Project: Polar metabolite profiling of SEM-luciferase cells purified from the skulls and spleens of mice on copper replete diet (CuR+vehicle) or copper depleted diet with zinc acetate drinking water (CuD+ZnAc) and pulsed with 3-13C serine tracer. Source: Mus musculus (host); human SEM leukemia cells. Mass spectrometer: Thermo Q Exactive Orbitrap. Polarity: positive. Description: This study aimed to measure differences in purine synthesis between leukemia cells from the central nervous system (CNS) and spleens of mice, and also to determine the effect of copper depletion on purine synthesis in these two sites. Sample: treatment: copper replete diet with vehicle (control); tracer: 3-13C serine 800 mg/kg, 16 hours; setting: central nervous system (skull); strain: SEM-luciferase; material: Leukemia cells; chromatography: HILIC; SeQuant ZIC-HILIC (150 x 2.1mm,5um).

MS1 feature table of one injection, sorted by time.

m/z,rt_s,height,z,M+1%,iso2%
440.918,16,1.3e5,-,-,-
71.939,17,1.3e6,-,-,-
195.185,22,1.3e5,-,-,-
753.376,22,1.2e5,-,-,-
340.866,22,1.2e5,-,-,-
527.401,22,1.2e5,-,-,-
274.902,23,2.3e5,-,-,-
313.273,23,1.2e5,-,-,-
445.309,24,1.1e5,-,-,-
449.341,24,1.1e5,-,-,-
143.081,24,1.1e5,-,-,-
647.380,34,1.9e5,1,46,-
143.081,34,1.2e5,-,-,-
504.330,34,1.2e5,-,-,-
334.281,35,1.1e5,-,-,-
71.939,36,1.2e6,-,-,-
98.071,37,1.1e6,-,-,-
103.086,37,2.5e5,-,-,-
277.190,37,1.3e5,-,-,-
278.238,41,2.6e5,-,-,-
102.091,41,1.1e5,-,-,-
73.076,44,1.3e6,-,-,-
112.086,44,1.3e6,-,-,-
71.938,44,1.0e6,-,-,-
97.076,44,6.2e5,-,-,-
136.086,44,4.4e5,-,-,-
166.097,44,3.1e5,-,-,-
117.065,44,2.6e5,-,-,-
115.086,44,2.6e5,-,-,-
149.081,44,2.1e5,-,-,-
126.102,44,2.1e5,-,-,-
179.092,44,2.0e5,-,-,-
155.092,44,1.8e5,-,-,-
127.086,44,1.8e5,-,-,-
156.076,44,1.7e5,-,-,-
148.086,44,1.2e5,-,-,-
334.296,51,1.1e5,-,-,-
71.938,54,1.4e6,-,-,-
647.367,54,2.6e5,-,-,-
89.115,55,1.1e5,-,-,-
85.076,57,8.9e5,-,-,-
98.071,57,6.7e5,-,-,-
376.299,61,1.2e5,-,-,-
126.102,64,4.4e5,-,-,-
159.148,64,1.5e5,-,-,-
502.213,64,1.2e5,-,-,-
334.281,64,1.2e5,-,-,-
71.939,67,9.9e5,-,-,-
421.312,68,1.2e5,-,-,-
234.913,70,3.9e5,-,-,-
250.885,70,2.6e5,-,-,-
796.510,70,1.4e5,-,-,-
387.117,71,1.3e5,-,-,-
517.322,71,1.2e5,-,-,-
483.379,71,1.2e5,-,-,-
182.080,74,1.3e5,-,-,-
147.091,75,1.4e5,-,-,-
266.165,76,1.8e5,-,-,-
783.539,76,1.1e5,-,-,-
156.990,76,1.1e5,-,-,-
408.286,77,2.2e5,-,-,-
136.039,77,1.3e5,-,-,-
267.188,77,1.3e5,-,-,-
85.076,78,7.6e5,-,-,-
647.380,78,1.4e5,-,-,-
340.866,78,1.2e5,-,-,-
301.129,82,1.1e5,-,-,-
385.159,83,2.1e5,-,-,-
85.076,84,1.6e6,-,-,-
98.071,84,1.6e6,-,-,-
103.086,84,5.7e5,-,-,-
250.171,84,4.7e5,-,-,-
119.081,84,4.2e5,-,-,-
153.113,84,3.5e5,-,-,-
326.364,84,2.3e5,-,-,-
165.113,84,2.2e5,-,-,-
138.102,84,1.8e5,-,-,-
150.102,84,1.6e5,-,-,-
128.143,84,1.2e5,-,-,-
112.086,85,1.1e6,-,-,-
73.076,85,1.1e6,-,-,-
137.082,85,4.1e5,-,-,-
136.086,85,3.5e5,-,-,-
151.097,85,3.4e5,-,-,-
179.092,85,3.0e5,-,-,-
163.097,85,2.6e5,-,-,-
149.081,85,2.4e5,-,-,-
152.081,85,2.3e5,-,-,-
175.097,85,2.1e5,-,-,-
127.086,85,1.8e5,-,-,-
167.092,85,1.5e5,-,-,-
148.086,85,1.5e5,-,-,-
143.081,85,1.5e5,-,-,-
117.065,85,1.5e5,-,-,-
95.060,85,1.2e5,-,-,-
99.055,85,1.1e5,-,-,-
266.144,88,1.5e5,-,-,-
234.181,88,1.3e5,-,-,-
439.356,88,1.3e5,-,-,-
424.259,88,1.3e5,-,-,-
71.939,89,1.2e6,-,-,-
160.901,89,3.8e5,-,-,-
78.955,89,3.5e5,-,-,-
371.143,89,3.1e5,-,-,-
168.945,89,2.9e5,-,-,-
357.130,89,2.6e5,-,-,-
429.362,89,1.3e5,-,-,-
184.919,90,1.8e5,-,-,-
146.925,90,1.7e5,-,-,-
518.223,90,1.6e5,-,-,-
123.091,90,1.2e5,-,-,-
118.122,90,1.1e5,-,-,-
164.143,91,1.4e5,-,-,-
214.251,92,1.4e5,-,-,-
125.082,95,2.6e5,-,-,-
517.322,95,1.4e5,-,-,-
435.194,96,1.7e5,-,-,-
647.380,96,1.5e5,-,-,-
445.309,96,1.5e5,-,-,-
214.142,96,1.1e5,-,-,-
675.642,98,2.6e5,-,-,-
838.528,99,8.8e5,1,49,-
840.544,99,8.3e5,1,54,-
884.514,99,6.2e5,-,-,-
385.254,99,5.2e5,-,-,-
771.483,99,3.6e5,-,-,-
834.497,99,3.1e5,-,-,-
862.530,99,2.8e5,-,-,-
182.164,99,2.3e5,-,-,-
627.500,100,1.6e6,1,39,15
902.547,100,1.5e6,1,46,-
812.513,100,1.4e6,1,55,-
836.515,100,1.2e6,1,58,-
887.535,100,9.5e5,1,44,25
909.517,100,8.9e5,1,57,-
103.086,100,7.5e5,-,-,-
814.527,100,7.1e5,1,51,-
885.519,100,6.7e5,1,83,-
762.498,100,6.1e5,1,47,-
577.485,100,5.9e5,1,48,-
119.081,100,5.7e5,-,-,-
625.484,100,4.3e5,1,49,-
907.503,100,3.4e5,-,-,-
816.543,100,3.4e5,1,67,-
826.529,100,3.3e5,-,-,-
810.494,100,3.2e5,1,78,-
603.499,100,3.0e5,-,-,-
946.376,100,3.0e5,-,-,-
749.499,100,2.6e5,-,-,-
429.264,100,2.3e5,-,-,-
858.497,100,2.1e5,-,-,-
151.097,100,1.5e5,-,-,-
930.398,102,9.0e5,1,54,-
943.395,102,6.6e5,1,59,-
87.622,102,3.1e5,-,-,-
876.529,102,3.1e5,-,-,-
605.515,102,1.8e5,-,-,-
885.339,103,5.2e5,1,62,-
902.366,104,1.4e6,1,56,18
750.509,104,1.0e6,1,49,-
674.253,104,7.8e5,-,-,-
765.492,104,6.5e5,-,-,-
880.559,104,4.8e5,-,-,-
800.583,104,4.2e5,-,-,-
864.617,104,3.8e5,-,-,-
695.325,104,3.6e5,-,-,-
654.297,104,3.3e5,-,-,-
682.330,104,3.2e5,-,-,-
824.526,104,2.6e5,-,-,-
621.407,104,2.5e5,-,-,-
781.525,105,1.6e6,-,-,-
724.493,105,1.5e6,1,48,-
804.520,105,1.4e6,1,66,-
856.554,105,1.4e6,1,65,-
772.552,105,1.3e6,1,54,-
90.066,105,1.3e6,-,-,-
740.489,105,1.1e6,1,48,-
742.504,105,1.1e6,1,51,-
392.268,105,9.8e5,-,-,-
87.511,105,9.4e5,-,-,-
89.842,105,9.0e5,-,-,-
90.064,105,8.7e5,-,-,-
796.552,105,7.7e5,1,71,-
756.157,105,7.5e5,-,-,-
90.177,105,7.0e5,-,-,-
87.509,105,6.9e5,-,-,-
764.489,105,6.8e5,-,-,-
719.311,105,6.7e5,-,-,-
718.504,105,6.7e5,1,43,-
89.840,105,6.6e5,-,-,-
792.522,105,6.4e5,1,60,-
87.623,105,6.2e5,-,-,-
793.561,105,5.7e5,-,-,-
775.571,105,5.3e5,-,-,-
90.176,105,5.0e5,-,-,-
87.063,105,4.9e5,-,-,-
798.565,105,4.9e5,-,-,-
732.307,105,4.8e5,-,-,-
719.432,105,4.8e5,-,-,-
863.603,105,4.8e5,-,-,-
87.287,105,4.6e5,-,-,-
89.953,105,4.5e5,-,-,-
822.604,105,4.5e5,1,58,-
676.269,105,4.4e5,-,-,-
818.572,105,4.2e5,-,-,-
672.237,105,4.1e5,-,-,-
483.034,105,4.0e5,-,-,-
586.195,105,4.0e5,-,-,-
735.306,105,3.9e5,-,-,-
795.539,105,3.7e5,-,-,-
89.952,105,3.7e5,-,-,-
771.538,105,3.4e5,-,-,-
883.577,105,3.3e5,-,-,-
89.618,105,3.1e5,-,-,-
87.735,105,3.1e5,-,-,-
89.616,105,2.8e5,-,-,-
845.627,105,2.7e5,-,-,-
87.621,105,2.5e5,-,-,-
860.586,106,1.2e6,1,57,-
441.762,106,8.2e5,-,-,-
84.618,106,8.1e5,-,-,-
86.950,106,8.1e5,-,-,-
84.283,106,8.0e5,-,-,-
820.589,106,5.9e5,1,57,-
716.524,106,5.1e5,-,-,-
708.511,106,4.5e5,-,-,-
716.489,106,4.1e5,-,-,-
87.061,106,4.0e5,-,-,-
697.418,106,3.6e5,-,-,-
461.332,106,3.6e5,-,-,-
741.947,106,3.5e5,-,-,-
691.280,106,3.4e5,-,-,-
87.285,106,3.1e5,-,-,-
828.520,106,3.0e5,-,-,-
842.606,106,2.7e5,-,-,-
84.731,106,2.4e5,-,-,-
814.658,106,2.4e5,-,-,-
886.601,106,2.3e5,-,-,-
84.730,106,1.9e5,-,-,-
87.733,106,1.9e5,-,-,-
473.980,107,1.4e6,-,-,-
496.391,107,3.3e5,-,-,-
541.082,107,3.0e5,-,-,-
446.966,108,1.6e6,1,22,-
792.558,108,1.1e6,-,-,-
420.309,108,1.0e6,1,25,-
184.072,108,9.5e5,-,-,-
870.966,108,9.1e5,-,-,-
87.091,108,7.6e5,-,-,-
791.593,108,7.0e5,-,-,-
731.572,108,6.0e5,-,-,-
462.940,108,5.8e5,-,-,-
442.256,108,5.5e5,-,-,-
384.752,108,4.9e5,-,-,-
437.319,108,4.8e5,-,-,-
392.234,108,4.4e5,-,-,-
502.010,108,4.0e5,-,-,-
408.346,108,3.6e5,-,-,-
599.355,108,3.1e5,-,-,-
614.449,108,2.8e5,-,-,-
707.507,110,1.6e6,-,-,-
690.393,110,1.5e6,-,-,-
731.508,110,1.4e6,-,-,-
380.172,110,1.4e6,-,-,-
484.354,110,1.4e6,-,-,-
87.398,110,1.3e6,-,-,-
778.448,110,1.2e6,1,37,-
767.509,110,1.2e6,-,-,-
299.150,110,1.1e6,-,-,-
86.951,110,1.1e6,-,-,-
84.285,110,1.1e6,-,-,-
84.620,110,1.0e6,-,-,-
774.567,110,9.9e5,-,-,-
754.504,110,9.7e5,-,-,-
484.919,110,9.7e5,-,-,-
87.175,110,9.4e5,-,-,-
239.123,110,9.2e5,-,-,-
585.192,110,9.1e5,-,-,-
774.603,110,9.1e5,1,56,-
770.532,110,8.6e5,-,-,-
424.340,110,8.5e5,-,-,-
81.394,110,8.3e5,-,-,-
369.219,110,8.1e5,-,-,-
572.402,110,7.0e5,-,-,-
340.232,110,6.8e5,-,-,-
794.535,110,6.6e5,-,-,-
468.360,110,6.4e5,-,-,-
357.198,110,6.4e5,-,-,-
616.428,110,6.0e5,-,-,-
81.392,110,5.8e5,-,-,-
78.174,110,5.6e5,-,-,-
816.608,110,5.5e5,-,-,-
676.513,110,5.4e5,-,-,-
87.174,110,5.2e5,-,-,-
882.574,110,4.8e5,-,-,-
416.205,110,4.7e5,-,-,-
84.396,110,4.7e5,-,-,-
892.949,110,4.6e5,-,-,-
866.503,110,4.6e5,-,-,-
312.314,110,4.4e5,-,-,-
464.267,110,4.3e5,-,-,-
350.273,110,4.1e5,-,-,-
81.505,110,4.1e5,-,-,-
729.556,110,3.7e5,-,-,-
644.459,110,3.7e5,-,-,-
660.454,110,3.7e5,-,-,-
692.525,110,3.7e5,-,-,-
675.406,110,3.6e5,-,-,-
84.394,110,3.5e5,-,-,-
81.504,110,2.7e5,-,-,-
92.508,110,2.4e5,-,-,-
84.507,111,1.6e6,-,-,-
440.332,111,1.5e6,1,27,-
704.491,111,1.1e6,1,53,-
322.245,111,5.8e5,-,-,-
822.473,111,5.6e5,1,53,-
512.382,111,5.4e5,-,-,-
556.408,111,5.3e5,-,-,-
269.203,111,4.4e5,-,-,-
364.325,111,4.1e5,-,-,-
78.173,111,3.9e5,-,-,-
454.347,111,3.8e5,-,-,-
577.380,111,3.4e5,-,-,-
333.153,111,3.1e5,-,-,-
396.310,112,1.5e6,1,19,-
477.350,112,1.3e6,-,-,-
352.143,112,1.3e6,-,-,-
734.419,112,1.1e6,1,58,-
528.377,112,8.0e5,1,33,-
343.171,112,5.1e5,-,-,-
370.312,112,4.0e5,-,-,-
209.115,112,3.5e5,-,-,-
267.187,112,3.1e5,-,-,-
799.606,112,3.1e5,-,-,-
352.289,113,1.5e6,1,27,-
470.039,113,1.3e6,-,-,-
470.267,113,9.5e5,-,-,-
140.081,113,8.2e5,-,-,-
691.397,113,6.7e5,-,-,-
426.246,113,6.3e5,-,-,-
562.116,113,5.9e5,-,-,-
776.547,113,5.4e5,-,-,-
275.104,113,3.9e5,-,-,-
153.113,113,3.6e5,-,-,-
486.279,113,3.4e5,-,-,-
336.296,114,1.4e6,-,-,-
366.281,114,5.7e5,-,-,-
844.623,114,4.8e5,-,-,-
742.540,114,4.1e5,-,-,-
368.245,114,4.1e5,-,-,-
423.300,114,3.5e5,-,-,-
443.246,115,1.4e6,-,-,-
824.453,115,9.3e5,-,-,-
399.725,115,9.3e5,-,-,-
862.599,115,8.9e5,-,-,-
380.317,115,8.9e5,-,-,-
505.381,115,6.5e5,-,-,-
818.606,115,6.4e5,-,-,-
466.300,115,6.2e5,-,-,-
666.392,115,6.1e5,-,-,-
813.649,115,5.6e5,-,-,-
738.409,115,5.4e5,-,-,-
487.268,115,5.0e5,-,-,-
384.276,115,4.7e5,-,-,-
720.552,115,4.7e5,-,-,-
350.310,115,4.6e5,-,-,-
478.354,115,4.4e5,-,-,-
491.296,115,4.3e5,-,-,-
530.253,115,4.0e5,-,-,-
600.433,115,3.9e5,-,-,-
294.216,115,3.7e5,-,-,-
752.485,115,3.7e5,-,-,-
293.186,115,3.5e5,-,-,-
780.558,115,2.8e5,-,-,-
463.337,116,9.3e5,-,-,-
622.366,116,8.6e5,-,-,-
482.294,116,7.8e5,-,-,-
427.336,116,5.6e5,-,-,-
672.876,116,4.2e5,-,-,-
465.758,116,4.2e5,-,-,-
868.623,116,4.1e5,-,-,-
526.343,116,3.7e5,-,-,-
725.524,116,3.7e5,-,-,-
390.713,116,3.5e5,-,-,-
423.252,118,1.1e6,-,-,-
401.240,119,1.5e6,2,45,-
355.203,119,1.3e6,2,31,-
370.716,119,7.7e5,-,-,-
508.934,119,5.5e5,-,-,-
272.214,119,4.3e5,-,-,-
297.122,119,3.8e5,-,-,-
428.347,120,1.6e6,1,35,-
534.314,120,1.5e6,1,24,-
446.270,120,1.4e6,-,-,-
578.340,120,1.3e6,-,-,-
360.164,120,1.1e6,-,-,-
427.364,120,1.0e6,-,-,-
628.348,120,9.4e5,2,67,-
675.509,120,9.3e5,-,-,-
518.286,120,9.3e5,-,-,-
